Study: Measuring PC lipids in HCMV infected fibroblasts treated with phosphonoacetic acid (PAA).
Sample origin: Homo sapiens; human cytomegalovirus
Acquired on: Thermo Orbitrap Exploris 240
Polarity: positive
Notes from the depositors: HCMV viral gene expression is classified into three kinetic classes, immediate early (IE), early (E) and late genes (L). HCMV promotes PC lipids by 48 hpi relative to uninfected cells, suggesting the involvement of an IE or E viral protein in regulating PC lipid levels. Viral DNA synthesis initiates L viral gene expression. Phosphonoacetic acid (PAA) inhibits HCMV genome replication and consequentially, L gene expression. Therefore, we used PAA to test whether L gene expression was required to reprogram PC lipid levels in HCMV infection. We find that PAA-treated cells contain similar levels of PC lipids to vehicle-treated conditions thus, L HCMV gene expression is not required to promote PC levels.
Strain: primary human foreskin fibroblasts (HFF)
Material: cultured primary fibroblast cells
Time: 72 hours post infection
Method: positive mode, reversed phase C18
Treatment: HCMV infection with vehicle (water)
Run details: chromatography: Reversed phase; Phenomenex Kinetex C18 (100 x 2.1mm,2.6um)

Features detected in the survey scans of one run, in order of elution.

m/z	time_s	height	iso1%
727.636	774	3.7e5	56
792.759	774	3.0e5	61
918.849	774	2.8e5	80
1006.879	774	7.9e4	-
438.379	775	7.5e4	-
760.696	777	1.3e5	-
727.506	777	6.1e4	-
907.261	777	6.0e4	-
964.926	778	6.3e5	83
956.863	778	6.0e5	60
922.879	778	5.1e5	69
950.908	778	4.8e5	48
936.895	778	3.6e5	65
998.910	778	2.7e5	50
885.788	778	1.7e5	-
1026.941	778	1.4e5	-
1040.958	779	2.3e5	74
798.712	779	1.7e5	-
944.863	779	1.4e5	-
1013.930	779	1.1e5	-
496.420	779	8.4e4	-
961.820	779	8.0e4	-
251.164	779	7.7e4	-
1028.955	780	9.0e4	-
394.346	780	7.5e4	-
210.185	780	6.8e4	-
712.486	780	6.5e4	-
710.681	781	2.3e5	-
752.727	781	1.5e5	55
794.771	781	1.1e5	-
888.837	781	8.2e4	-
640.663	781	6.3e4	-
962.910	782	5.4e5	76
911.804	782	3.0e5	44
927.778	782	1.3e5	-
545.439	782	1.1e5	-
945.866	782	9.1e4	-
540.447	782	6.6e4	-
804.759	783	6.6e5	82
976.925	783	6.1e5	77
